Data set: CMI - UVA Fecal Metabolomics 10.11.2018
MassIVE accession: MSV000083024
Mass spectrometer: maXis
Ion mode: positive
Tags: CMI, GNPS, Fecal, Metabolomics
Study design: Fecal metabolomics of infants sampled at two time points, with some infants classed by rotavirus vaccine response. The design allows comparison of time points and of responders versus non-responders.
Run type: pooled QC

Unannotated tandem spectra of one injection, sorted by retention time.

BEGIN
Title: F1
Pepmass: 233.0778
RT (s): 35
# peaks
84.9598/58.0
105.0331/23.1
125.9861/18.9
130.9616/21.8
131.9281/12.1
143.9972/26.0
146.9636/13.7
147.0014/12.1
148.9313/13.0
148.9930/14.0
158.9304/23.8
159.9710/12.7
162.9709/21.8
163.0278/23.4
169.9071/11.7
178.9957/17.6
192.9685/17.9
192.9991/11.4
194.9377/19.9
210.9713/31.9
217.1383/25.4
233.0764/100.0
END

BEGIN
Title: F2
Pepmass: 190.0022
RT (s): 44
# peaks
84.9581/100.0
118.9432/8.7
120.9801/11.7
125.9899/6.8
129.9778/9.0
131.9299/4.6
142.9906/6.2
143.9946/6.8
144.1011/7.6
144.9581/8.7
144.9902/16.6
145.0177/23.9
147.0471/9.2
148.9714/11.7
159.9697/12.2
161.0166/6.0
162.9829/10.6
163.0282/15.2
164.9937/13.6
173.1210/7.6
179.0476/8.7
179.8963/10.6
END

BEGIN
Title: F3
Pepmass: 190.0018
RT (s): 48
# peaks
84.9592/100.0
98.9741/7.0
100.9712/7.8
100.9934/7.0
102.9701/10.0
108.9100/6.5
112.0309/12.7
115.0261/8.2
121.9617/6.8
123.0211/7.6
135.9783/9.0
143.9961/17.0
145.0168/6.8
152.9520/8.4
162.9922/10.6
163.0295/19.0
165.0053/10.2
167.0147/6.5
176.0407/8.4
179.0222/9.4
181.0349/17.4
182.9560/7.4
END

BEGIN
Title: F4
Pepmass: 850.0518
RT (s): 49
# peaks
93.0147/7.7
146.9671/6.0
227.7420/7.5
227.9291/9.0
236.9561/6.0
245.9343/11.6
246.9231/13.4
248.9158/8.4
295.9359/8.4
389.9366/7.2
396.8678/6.8
431.9449/10.8
451.9770/6.0
577.4878/6.0
601.9215/6.2
656.9796/6.8
675.9794/12.9
677.9965/6.8
808.0009/100.0
809.0069/35.2
810.0024/8.1
850.0395/11.1
END

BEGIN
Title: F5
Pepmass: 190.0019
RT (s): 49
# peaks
84.9591/100.0
90.9042/4.8
102.9658/10.5
105.0301/3.9
108.9170/6.6
113.9626/5.9
119.9899/5.6
126.9630/4.8
126.9960/5.1
129.9781/5.3
130.9678/10.1
132.0039/5.3
132.9574/4.7
144.0011/6.2
144.9551/5.0
144.9811/6.2
150.9776/5.5
152.9075/4.4
162.9888/5.6
163.0281/10.9
180.9819/3.9
181.0373/16.2
END

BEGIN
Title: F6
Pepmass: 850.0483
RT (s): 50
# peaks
146.0211/6.1
153.0025/5.8
185.9460/8.5
227.9236/8.8
228.9046/7.9
246.9233/8.8
247.8521/6.6
266.0056/9.6
268.9240/7.6
320.9241/7.5
324.2639/6.0
337.9414/6.9
411.9335/6.3
543.9651/9.7
563.9775/9.4
655.9723/7.2
656.9831/6.9
675.9960/7.8
754.7576/7.3
808.0095/100.0
809.0037/28.8
850.0403/10.5
END

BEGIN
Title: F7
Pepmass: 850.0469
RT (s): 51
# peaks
92.0316/5.1
127.9844/5.5
154.9877/5.2
164.9571/5.5
176.0058/5.7
225.9304/5.7
227.9263/14.1
243.9397/7.9
245.9323/12.0
246.9237/9.4
248.9138/7.8
299.9283/7.0
310.9519/5.7
328.9705/6.4
339.9336/8.8
359.9484/8.5
406.7940/5.8
448.3494/5.5
533.3799/5.1
675.9897/6.7
807.9988/100.0
808.9974/22.7
END

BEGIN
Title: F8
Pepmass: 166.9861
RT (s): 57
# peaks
79.0549/9.9
80.9931/10.1
84.9593/100.0
108.0217/7.6
108.0919/12.0
117.0376/11.6
120.0796/8.7
125.9859/17.5
126.9865/10.9
131.0051/6.4
138.9909/8.0
END

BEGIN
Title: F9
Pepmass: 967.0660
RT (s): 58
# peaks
149.0586/8.8
210.9143/7.1
224.9232/8.8
227.9155/7.4
238.9300/7.3
250.9121/9.5
319.9324/9.9
321.9318/7.1
339.9467/7.1
341.9347/13.0
353.0840/6.9
360.0432/7.4
361.9399/8.4
383.9149/7.6
384.9102/6.9
433.9382/7.3
455.0285/6.9
608.3412/6.5
724.2590/6.9
922.0179/100.0
922.9411/8.0
923.0054/36.8
END

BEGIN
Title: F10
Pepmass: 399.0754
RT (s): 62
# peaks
84.9582/22.2
88.0802/30.3
149.0576/35.7
151.0034/16.7
161.1070/20.4
179.0027/24.0
197.0162/13.6
228.9664/13.1
267.0528/13.1
269.0367/14.9
295.0437/12.7
301.1186/14.9
316.9403/14.9
320.9797/14.5
337.1046/100.0
338.1202/17.7
339.0873/17.7
347.1802/13.6
356.2222/13.6
389.0934/27.1
397.3316/13.1
399.0781/76.9
END

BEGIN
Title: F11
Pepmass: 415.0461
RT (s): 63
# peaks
83.0858/10.4
105.0294/16.9
112.9888/13.6
141.0214/10.7
149.0608/100.0
150.0611/27.3
161.9239/12.3
197.0101/13.6
211.0793/13.0
212.9795/11.4
220.9512/12.3
224.0441/17.5
253.0538/10.4
283.0225/36.4
303.0762/13.0
303.1826/11.7
312.9644/11.7
318.8288/16.2
329.1886/10.4
346.9457/15.3
364.8861/11.0
415.0509/32.5
END

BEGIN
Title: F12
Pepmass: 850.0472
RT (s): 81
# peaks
152.9987/7.3
207.9175/4.4
210.9140/11.2
234.9650/5.1
237.9523/5.2
245.9341/5.1
246.9193/7.4
292.9178/4.7
314.9901/5.4
363.8521/7.7
410.9580/4.6
412.9406/6.7
431.9500/5.1
563.9697/11.9
627.9662/4.8
675.9719/8.5
693.9940/14.9
694.9040/5.0
807.9457/13.8
808.0047/100.0
808.9929/22.6
810.0488/5.4
END

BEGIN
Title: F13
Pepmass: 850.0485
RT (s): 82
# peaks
126.9626/4.7
155.9802/6.6
173.9922/5.1
226.1144/6.7
228.9112/6.7
234.9556/5.0
243.9339/4.5
245.9393/13.7
248.9189/4.6
304.9825/4.5
340.9612/4.6
389.0163/6.1
433.9453/4.5
440.0012/6.4
515.9614/4.6
624.9828/5.6
694.0171/6.4
807.9045/5.9
807.9970/100.0
808.1080/4.6
808.9929/14.6
850.0468/13.4
END

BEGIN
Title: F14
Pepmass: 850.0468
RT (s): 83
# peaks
185.9485/8.4
212.9238/6.4
225.9277/5.9
226.0098/5.2
227.9270/8.7
245.9392/14.4
246.9637/7.1
249.9060/5.4
255.0974/6.4
279.9444/6.1
361.0511/5.9
443.1086/5.7
490.8391/5.4
492.0568/5.6
543.9600/9.4
636.9977/6.1
675.9808/10.5
695.5610/7.6
744.7900/6.5
807.9986/100.0
808.9988/15.4
850.0566/11.7
END

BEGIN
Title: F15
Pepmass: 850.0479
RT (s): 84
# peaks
163.0731/6.2
167.9389/4.5
233.0755/8.0
241.0201/5.1
245.9371/15.7
246.9208/4.4
299.0382/5.4
320.9178/5.1
329.9633/4.5
429.9612/5.1
511.9507/4.7
563.9691/4.7
576.1298/4.8
667.3649/4.7
675.8975/5.8
675.9874/5.8
676.9894/4.9
807.9047/5.9
807.9982/100.0
809.0017/21.3
819.9677/5.3
850.0560/12.5
END

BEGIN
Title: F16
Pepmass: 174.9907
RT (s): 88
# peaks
84.9585/100.0
86.9575/26.5
97.0673/17.9
100.9903/15.2
102.9671/15.2
106.9893/21.5
110.1043/20.2
114.9832/17.5
117.0181/14.4
117.9350/16.6
117.9725/17.0
124.9992/27.8
128.9814/22.4
130.9943/17.0
132.9933/16.1
133.9274/22.9
137.0169/22.0
148.9737/17.9
148.9882/15.7
149.0078/55.2
157.0847/17.0
166.9877/23.3
END

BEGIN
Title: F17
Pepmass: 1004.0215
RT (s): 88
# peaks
84.9596/8.9
207.9323/5.4
247.9286/8.4
264.9420/5.0
288.0070/6.5
298.9079/5.0
320.0511/5.2
321.8988/5.4
337.1192/5.0
356.7526/8.1
371.8914/6.3
405.4559/8.3
452.8568/5.7
463.8670/6.0
512.9745/5.5
554.5215/6.3
657.9402/9.1
675.9872/7.0
769.9542/5.8
924.0326/5.7
943.9915/100.0
944.9903/13.8
END

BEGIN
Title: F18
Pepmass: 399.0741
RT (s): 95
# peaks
84.9083/10.2
105.0326/16.7
149.0623/32.7
164.8709/10.9
179.0048/13.5
195.0006/10.9
209.0437/15.6
215.0204/26.2
274.0085/14.2
280.8903/14.6
285.0661/16.7
286.0700/16.4
301.0190/10.5
303.0744/10.5
305.9588/10.5
305.9903/15.3
337.0606/10.9
337.1046/100.0
338.1111/32.0
384.6619/20.0
389.0916/48.0
399.0777/54.9
END

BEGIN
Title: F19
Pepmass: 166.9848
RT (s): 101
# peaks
84.9594/100.0
85.9642/7.2
86.9635/7.6
88.9518/16.4
105.0277/6.0
116.9637/8.1
119.9367/9.2
125.9863/11.1
127.0714/8.3
130.9658/22.2
133.0149/5.8
140.1051/7.6
143.9901/9.5
148.9669/7.6
149.0963/6.9
166.9852/12.7
END

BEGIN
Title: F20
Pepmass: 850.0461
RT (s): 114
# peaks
92.0315/5.4
164.9586/8.4
177.9848/4.8
218.9653/5.9
227.9256/8.3
228.9128/11.8
230.9565/5.2
240.8779/4.7
246.9349/7.9
311.9771/5.6
339.9312/5.6
393.0501/6.9
458.0499/6.3
478.9397/4.7
520.8156/4.6
543.9733/7.1
675.9752/18.3
677.4568/5.8
807.9989/100.0
809.0050/14.8
810.0170/8.4
850.0579/11.7
END

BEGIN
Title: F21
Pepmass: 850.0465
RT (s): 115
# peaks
125.9891/5.0
129.9441/4.8
129.9969/4.3
167.9402/4.6
183.9525/4.8
202.0325/5.3
225.9299/5.2
227.9383/4.3
230.9287/4.2
232.9257/5.5
245.9370/25.1
246.9209/7.3
299.9270/4.3
365.9779/6.1
392.9248/4.6
537.0844/4.6
586.3857/4.8
600.2150/4.6
675.9763/10.1
807.9993/100.0
809.0050/14.9
850.0421/6.4
END

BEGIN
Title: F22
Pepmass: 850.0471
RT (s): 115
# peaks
146.0248/5.1
215.0303/7.3
227.9264/12.9
229.9842/6.9
232.9185/10.0
245.9362/9.1
263.9476/5.3
272.9019/6.0
350.9336/5.7
359.9451/6.3
368.9799/6.3
429.8672/6.0
431.9521/5.7
513.9769/5.0
543.9572/6.5
595.0057/5.4
655.8324/6.0
655.9523/5.1
675.9796/12.9
808.0001/100.0
809.0056/17.7
809.9974/8.6
END

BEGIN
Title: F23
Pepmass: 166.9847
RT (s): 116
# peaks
84.9599/100.0
94.0625/8.5
102.9692/11.9
105.0310/10.2
109.0499/10.7
120.0439/7.0
127.0224/6.7
130.9649/8.0
142.9499/10.2
143.9935/8.0
148.9773/18.7
154.9991/5.0
163.0396/4.0
166.9852/7.7
END

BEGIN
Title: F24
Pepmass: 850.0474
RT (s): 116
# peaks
132.9966/9.6
144.9542/10.0
165.9514/6.1
185.9584/9.6
211.9798/7.1
227.9300/6.5
232.9200/7.7
237.9601/8.4
245.9317/14.9
246.9307/6.7
248.9203/9.4
268.0453/7.1
311.1280/7.5
327.9816/6.9
332.0874/6.9
359.9462/10.5
460.9843/6.9
533.9568/7.1
561.9643/7.7
675.9886/10.7
808.0012/100.0
809.0059/10.0
END

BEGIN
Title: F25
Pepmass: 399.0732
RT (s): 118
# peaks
105.0338/21.2
140.9174/10.4
149.0600/39.7
160.9931/10.4
192.8850/11.0
215.0182/19.7
237.0658/9.0
241.0384/8.7
243.0399/9.9
252.9673/14.3
271.0662/9.6
271.9971/15.5
285.0685/14.6
315.2016/9.0
327.9498/8.7
337.1036/100.0
338.1097/31.6
371.0735/17.9
389.0962/18.5
397.1139/9.3
397.3013/9.9
399.0710/64.8
END

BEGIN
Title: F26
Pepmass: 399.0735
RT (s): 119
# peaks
105.0312/11.5
149.0596/15.8
153.0685/9.1
160.9901/22.6
178.9997/30.0
186.8490/10.8
196.1402/17.2
197.0067/27.6
209.1367/11.1
212.8711/9.8
223.9429/12.1
244.8788/12.1
267.0438/17.5
280.0116/12.8
301.0229/11.5
307.1372/11.5
310.0573/12.1
322.0638/10.8
337.1094/53.2
340.0778/13.5
389.0947/12.1
399.0742/100.0
END

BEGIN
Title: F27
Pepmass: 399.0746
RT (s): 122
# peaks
105.0336/27.2
149.0571/58.6
160.9857/15.0
178.9978/28.7
187.0604/12.2
197.0194/15.4
215.0255/19.7
232.8651/10.2
245.0248/11.0
251.0197/13.8
281.9144/20.5
286.9184/21.7
301.2491/15.0
306.9937/21.7
314.2068/13.4
332.9866/21.3
337.1022/100.0
338.1035/20.5
342.9499/16.9
371.0778/15.7
389.1125/17.7
399.0721/66.6
END

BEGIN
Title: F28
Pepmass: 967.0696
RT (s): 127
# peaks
82.9397/13.6
181.0830/11.1
208.9222/11.8
227.9280/16.4
229.9225/14.3
247.9227/11.1
319.9372/16.1
329.0093/11.1
354.8000/12.5
376.9301/24.3
398.8300/11.4
406.8813/16.4
426.8146/13.2
444.8766/11.1
507.4890/15.4
543.9741/12.5
593.7490/15.7
684.7553/12.5
792.0007/11.1
922.0029/100.0
922.0635/39.6
923.0092/32.9
END

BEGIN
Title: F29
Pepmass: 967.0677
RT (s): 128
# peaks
105.0296/14.8
227.9194/8.1
228.8982/8.6
237.9637/7.4
290.9694/12.6
297.9290/12.1
321.9340/9.6
336.9046/7.9
345.9930/7.7
393.0378/8.9
394.6521/9.1
431.9499/10.4
494.9599/7.7
543.9517/8.9
565.9598/7.9
572.7452/11.9
574.7556/10.4
611.0350/12.6
677.9791/8.9
778.4201/9.1
922.0195/100.0
923.0162/33.1
END

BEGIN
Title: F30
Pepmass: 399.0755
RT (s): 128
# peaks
77.0383/13.0
105.0351/20.6
117.0033/12.3
149.0595/22.7
157.0047/12.6
160.9952/27.8
179.0040/13.0
197.0100/13.7
209.0981/15.2
211.0329/11.9
215.0238/12.6
226.9328/12.6
242.9362/23.8
258.9970/16.6
267.0494/13.0
269.0309/11.9
285.0659/37.5
327.0100/14.4
337.1060/100.0
363.0637/12.6
371.0892/18.8
399.0729/42.6
END

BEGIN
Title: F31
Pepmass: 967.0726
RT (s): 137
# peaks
164.9548/10.1
211.9426/12.6
247.9311/8.4
262.7793/9.2
292.9054/8.1
299.9284/7.8
299.9803/12.9
337.9774/16.5
339.9316/10.4
357.7711/7.8
391.9333/11.5
411.5013/12.9
451.9792/12.3
471.5040/10.4
543.9442/8.4
564.9915/8.4
647.3965/9.0
675.9874/8.1
677.9942/12.9
826.8609/9.2
922.0122/100.0
923.0228/41.2
END

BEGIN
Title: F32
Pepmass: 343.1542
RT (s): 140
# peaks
77.0440/9.9
86.0974/10.4
91.0520/11.0
95.0882/7.4
105.0333/100.0
118.9403/8.0
119.0182/7.4
138.0997/9.1
140.1145/7.1
140.9247/6.6
163.0740/86.8
164.0608/5.8
164.0775/14.3
224.9498/6.9
255.0787/12.6
288.9530/9.3
310.1476/8.8
312.9400/14.6
313.2047/6.9
314.1571/8.2
328.0913/8.5
333.1720/6.3
END

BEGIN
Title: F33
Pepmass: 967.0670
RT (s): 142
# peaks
95.0691/8.2
184.8501/12.1
228.9088/9.8
229.9192/10.6
244.9284/10.0
247.9305/8.2
321.9273/28.5
373.9165/9.2
406.7361/9.0
423.8781/12.7
429.9767/8.4
479.4680/10.8
502.8966/10.8
698.3463/8.7
770.8379/13.2
789.9908/14.2
791.7159/10.3
794.2668/11.1
797.2328/10.3
921.9464/10.0
922.0078/100.0
923.0233/12.9
END

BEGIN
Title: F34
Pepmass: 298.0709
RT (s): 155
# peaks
79.0520/11.4
84.0788/11.8
105.0304/15.6
134.0979/15.2
153.0567/14.8
154.0616/20.9
167.0790/16.3
168.0761/17.1
182.0589/71.1
183.0608/28.5
185.9773/15.6
210.0555/55.5
215.0193/14.5
226.8978/15.6
238.0262/14.8
238.0881/39.9
253.9642/12.2
254.0822/12.2
280.1617/15.6
281.3222/12.9
282.0768/100.0
283.0769/12.2
END

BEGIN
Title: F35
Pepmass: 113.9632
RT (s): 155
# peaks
90.9478/100.0
91.0172/52.8
96.0436/81.2
100.9414/37.7
END

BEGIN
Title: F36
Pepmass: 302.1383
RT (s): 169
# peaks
123.0816/3.1
127.0519/2.8
167.0703/7.4
170.0918/2.9
182.0584/39.6
183.0597/6.5
186.0915/3.4
192.0864/3.0
194.0634/3.5
197.8442/3.3
198.0902/4.9
210.0553/17.1
210.0921/29.8
211.0943/3.2
238.0866/100.0
239.0904/18.1
248.8895/3.3
269.0380/3.4
270.1089/36.3
271.1182/7.7
286.1308/3.5
302.1400/27.6
END

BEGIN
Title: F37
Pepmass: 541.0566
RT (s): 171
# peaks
92.0487/13.1
108.0435/19.8
109.0473/2.0
116.0269/4.1
156.0103/82.8
157.0144/5.1
158.0074/3.0
271.0315/100.0
272.0336/12.1
273.0275/5.8
END

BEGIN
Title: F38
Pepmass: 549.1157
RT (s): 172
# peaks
92.0474/2.9
108.0440/4.9
124.0870/20.4
156.0112/12.3
186.0320/9.3
204.0428/21.0
213.1133/3.1
279.0911/100.0
280.0938/14.8
281.0870/4.0
END

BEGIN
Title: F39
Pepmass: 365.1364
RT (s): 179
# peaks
83.0493/5.2
93.0553/4.6
108.0440/6.4
136.8867/9.8
143.0527/4.8
162.8952/5.4
179.0060/4.5
193.1290/4.6
197.0210/5.1
213.0872/4.8
215.0271/4.6
229.9650/5.1
254.0419/5.2
267.9968/5.0
272.8883/5.0
278.0718/5.4
306.1249/6.2
307.0017/7.7
319.0464/5.8
328.0496/5.8
328.9732/4.8
365.1374/100.0
END

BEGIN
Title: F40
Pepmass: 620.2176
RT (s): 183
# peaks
162.9556/24.1
182.0604/33.9
210.0938/46.5
223.9335/41.7
225.9312/20.0
227.9219/26.5
236.0687/20.7
244.9207/19.1
245.9327/32.2
246.9232/37.0
247.9352/45.7
248.9178/20.9
290.9287/18.3
296.0893/63.3
297.0967/33.3
310.1044/36.7
319.1587/28.1
331.9543/20.7
415.9752/18.3
455.9868/23.3
540.0052/52.2
620.2168/100.0
END

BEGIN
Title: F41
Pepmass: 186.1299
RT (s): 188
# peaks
75.0293/16.8
77.0005/17.8
84.9592/100.0
95.0094/13.5
95.0841/10.1
111.0773/29.3
118.9446/13.5
121.1034/20.7
126.1017/15.4
127.0707/20.2
127.0943/25.0
131.9717/13.9
139.0019/24.5
144.0943/16.3
145.0554/21.6
145.1033/68.8
146.9474/15.9
147.0442/17.3
151.0954/19.2
163.1151/27.4
163.9434/14.4
181.1278/46.6
END

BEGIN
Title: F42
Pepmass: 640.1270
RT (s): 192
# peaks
156.0112/2.9
156.0767/5.6
311.0812/14.4
312.0821/2.7
333.0626/100.0
334.0656/12.8
349.0246/2.6
367.0372/2.4
385.0487/6.9
END

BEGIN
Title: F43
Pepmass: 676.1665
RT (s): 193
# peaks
107.0072/5.3
149.0589/13.5
163.0707/5.3
213.0764/5.3
229.9180/8.6
231.0211/5.9
231.0964/5.3
280.1459/6.8
333.0629/69.1
335.0623/11.8
336.0970/5.8
337.1037/65.8
338.1057/7.6
365.1376/71.7
366.0950/100.0
367.1527/12.7
443.0045/6.7
462.5109/7.1
518.1126/8.6
555.9941/7.4
637.0825/7.0
669.0176/5.8
END

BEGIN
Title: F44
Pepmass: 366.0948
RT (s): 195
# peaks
132.1018/2.0
165.0948/2.0
179.1137/2.1
184.0732/2.0
189.0280/2.1
194.0804/1.9
195.0323/3.5
197.0483/2.7
242.0951/2.4
246.1126/1.9
251.0253/2.1
253.0490/2.0
261.0569/2.5
262.1165/2.7
265.0969/3.3
281.1773/1.9
312.9899/2.0
324.1161/2.2
330.0591/2.0
346.1306/2.2
364.1027/3.3
366.0947/100.0
END

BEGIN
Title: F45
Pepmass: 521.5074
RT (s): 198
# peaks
95.0087/16.2
201.0506/13.4
220.9762/12.6
226.9645/9.5
228.9144/8.8
230.9289/8.8
247.9324/11.5
260.9359/15.3
273.9875/9.1
300.0800/9.5
321.9271/19.6
335.1612/9.5
336.9395/9.5
371.0844/11.7
394.9276/9.8
395.4805/22.7
442.4797/17.7
442.5024/16.0
451.4909/100.0
489.5765/9.3
498.4911/24.3
507.4950/29.3
END

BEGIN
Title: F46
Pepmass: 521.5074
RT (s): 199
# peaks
94.1006/17.5
155.0735/40.6
184.0798/23.1
184.9003/17.9
208.9674/16.6
210.0899/16.6
222.9325/21.0
229.9168/21.4
248.9179/27.1
280.9617/16.6
365.1386/16.6
433.9353/25.8
442.4887/22.3
442.6787/16.6
446.1930/19.2
451.4931/48.5
451.9910/29.7
458.0258/17.5
463.0795/19.2
498.4911/69.9
507.4986/100.0
515.9627/16.6
END

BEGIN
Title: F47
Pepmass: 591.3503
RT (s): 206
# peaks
91.0539/4.8
105.0688/4.5
117.0690/7.4
129.0696/2.1
155.0844/3.0
178.0767/4.5
179.0829/2.1
191.0849/8.4
203.0854/3.9
204.0909/3.0
205.1003/4.1
217.1001/2.8
218.1094/4.8
233.1317/15.3
234.1353/3.1
278.1907/100.0
279.1950/21.3
END

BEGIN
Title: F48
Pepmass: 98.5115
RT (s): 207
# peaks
76.0176/11.5
77.9989/11.5
87.0033/100.0
89.9505/5.7
90.9466/3.6
94.9999/7.7
96.0105/9.1
END

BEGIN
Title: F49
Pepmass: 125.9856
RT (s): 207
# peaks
75.0236/7.0
81.0329/5.8
83.9357/7.8
84.9587/100.0
92.0134/11.8
97.9316/7.5
105.0367/12.5
109.0287/8.0
111.9785/6.5
END

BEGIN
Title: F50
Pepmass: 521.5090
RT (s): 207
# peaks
85.0664/15.1
133.9659/11.5
149.0583/19.1
185.9478/12.4
224.8292/11.8
231.9218/11.5
233.0785/15.5
247.0914/12.4
251.0751/14.8
274.9688/13.0
324.0316/12.7
328.9200/11.2
356.9458/11.8
395.4852/17.9
397.4556/11.5
397.9853/12.4
404.9971/16.1
442.4827/43.3
451.4895/100.0
498.4953/39.7
499.0087/17.0
507.4998/57.6
END

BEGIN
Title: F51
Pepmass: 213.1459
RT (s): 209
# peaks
75.0427/7.1
100.9964/7.7
105.0330/22.1
106.0373/16.9
112.9544/8.3
114.9494/7.5
125.9847/9.4
137.0890/8.8
149.0579/14.3
150.0680/18.6
151.9390/7.1
156.0434/8.1
158.0546/7.5
180.1043/7.7
182.0524/7.1
183.0245/10.1
191.1483/7.3
197.1544/8.6
200.0987/15.2
203.0396/7.1
209.1068/12.0
213.1437/100.0
END

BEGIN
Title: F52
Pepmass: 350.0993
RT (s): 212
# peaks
101.9818/13.7
105.0337/21.2
111.0791/14.7
136.9330/9.9
139.0056/13.0
149.0573/10.6
160.9938/9.9
221.8260/12.7
235.0329/11.6
286.0250/14.0
289.8158/17.5
290.9652/11.3
294.9027/11.6
302.1028/12.7
303.0544/14.4
325.0635/11.3
328.9377/11.6
333.0629/14.7
338.1978/10.6
345.0751/13.0
346.8218/10.6
350.0986/100.0
END

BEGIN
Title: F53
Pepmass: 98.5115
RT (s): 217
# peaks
76.0156/9.6
82.0704/23.2
87.0025/100.0
90.9492/12.1
96.0091/90.9
96.0307/20.7
END

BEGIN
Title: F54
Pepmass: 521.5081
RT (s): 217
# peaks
93.0146/16.1
116.0260/15.7
125.0952/18.6
151.9476/16.1
175.9881/31.3
205.0095/14.8
216.0246/14.4
218.9849/15.7
229.9251/14.8
237.9447/16.5
247.0683/14.8
253.0699/14.4
277.0140/16.9
337.1118/18.6
338.0770/21.2
407.0157/19.9
442.4873/16.1
451.5050/100.0
451.9959/14.4
452.4965/39.4
498.4945/59.8
507.4962/45.8
END

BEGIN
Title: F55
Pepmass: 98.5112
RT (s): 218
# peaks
85.0224/18.0
87.0025/100.0
96.0083/89.6
96.9975/21.6
END

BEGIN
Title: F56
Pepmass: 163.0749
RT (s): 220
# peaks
77.0384/15.6
80.9449/13.3
89.0619/40.5
105.0327/100.0
107.0270/20.0
116.9748/14.7
119.0642/14.2
129.0316/25.8
130.9963/24.0
140.0578/21.3
141.0334/14.7
148.0648/15.6
163.0722/65.8
END

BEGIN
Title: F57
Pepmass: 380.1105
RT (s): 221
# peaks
105.0316/9.1
109.0667/7.8
109.0977/7.0
134.9759/7.3
189.0441/10.6
209.0877/14.5
210.9443/11.9
211.0224/8.0
215.0192/9.3
227.0375/7.5
251.0510/8.6
256.1100/13.5
267.9984/11.4
280.9950/8.3
301.1643/9.1
305.2326/7.8
306.8676/11.1
323.1181/9.3
325.0208/9.8
330.0152/7.3
352.1375/7.8
380.1116/100.0
END

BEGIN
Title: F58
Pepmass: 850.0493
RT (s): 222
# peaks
164.9557/5.2
175.9942/5.7
212.9100/12.4
245.9369/15.2
259.9238/5.2
294.8272/5.2
311.2570/5.2
319.9366/7.0
322.8186/5.7
335.8087/5.7
348.9742/6.7
357.9619/9.2
362.3926/5.7
387.0602/5.4
406.8978/5.9
583.9554/5.2
675.9850/23.5
694.0018/11.7
807.8768/5.9
808.0026/100.0
808.9764/10.0
809.0145/9.0
END

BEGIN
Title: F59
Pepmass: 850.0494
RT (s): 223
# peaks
119.0523/6.7
227.9213/6.4
233.8872/5.8
245.9342/5.4
246.9222/7.3
248.9065/9.2
283.8087/7.5
299.9189/6.2
317.9381/9.8
319.9335/6.4
441.0764/6.2
460.9496/5.4
482.9855/6.4
597.4221/6.0
600.6603/6.7
675.9794/11.0
676.9706/5.9
742.6459/6.2
790.6836/8.8
808.0024/100.0
809.0024/21.3
850.0565/25.8
END

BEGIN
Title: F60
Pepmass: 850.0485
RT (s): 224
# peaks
149.0611/8.2
183.0987/5.3
230.0801/5.2
243.9429/5.8
244.8279/4.5
245.9355/7.0
248.9122/10.5
262.9354/4.6
319.9418/6.8
358.8681/5.1
411.9388/6.0
460.9791/5.2
510.9838/4.8
546.4260/4.9
563.9606/6.7
655.9815/11.4
675.9853/8.5
676.9796/4.4
694.0115/5.1
808.0024/100.0
809.0099/11.7
850.0450/7.3
END

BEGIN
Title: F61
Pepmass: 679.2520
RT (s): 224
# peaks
78.0333/6.3
154.9347/9.9
158.0275/5.8
177.0189/6.3
241.9991/6.1
242.8803/6.3
250.8419/5.4
337.1053/40.7
338.1097/10.2
357.2417/5.4
365.1363/100.0
365.4213/5.8
366.1388/18.2
367.1484/8.0
392.9274/7.8
405.9431/8.6
436.9928/5.5
491.9856/6.7
547.0490/5.7
555.0181/6.9
608.5523/7.0
643.8773/5.4
END

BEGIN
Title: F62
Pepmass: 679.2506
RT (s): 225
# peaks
117.0905/6.0
157.0145/5.6
267.0081/5.8
282.8983/8.9
286.9340/6.6
311.0646/6.5
328.0002/8.3
337.1084/37.4
338.0979/6.6
365.1333/100.0
366.1478/17.7
367.1495/7.8
377.9816/7.3
489.9805/5.8
503.3017/7.5
512.4025/6.0
516.3845/5.8
532.0444/7.1
546.3057/7.1
574.9966/6.3
577.9886/7.0
598.4675/7.1
END

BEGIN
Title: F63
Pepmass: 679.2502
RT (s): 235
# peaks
83.0226/3.7
171.0353/5.4
194.9236/3.6
226.1188/3.7
305.9568/4.2
315.9859/4.3
319.7949/4.0
320.0882/3.8
337.1009/44.4
338.1010/8.1
347.8556/3.5
365.1354/73.4
366.0934/6.9
366.1310/100.0
367.1324/21.2
408.9079/3.6
411.9721/4.0
426.0135/3.7
470.8642/4.2
551.0268/4.5
580.9218/3.8
624.9852/3.7
END
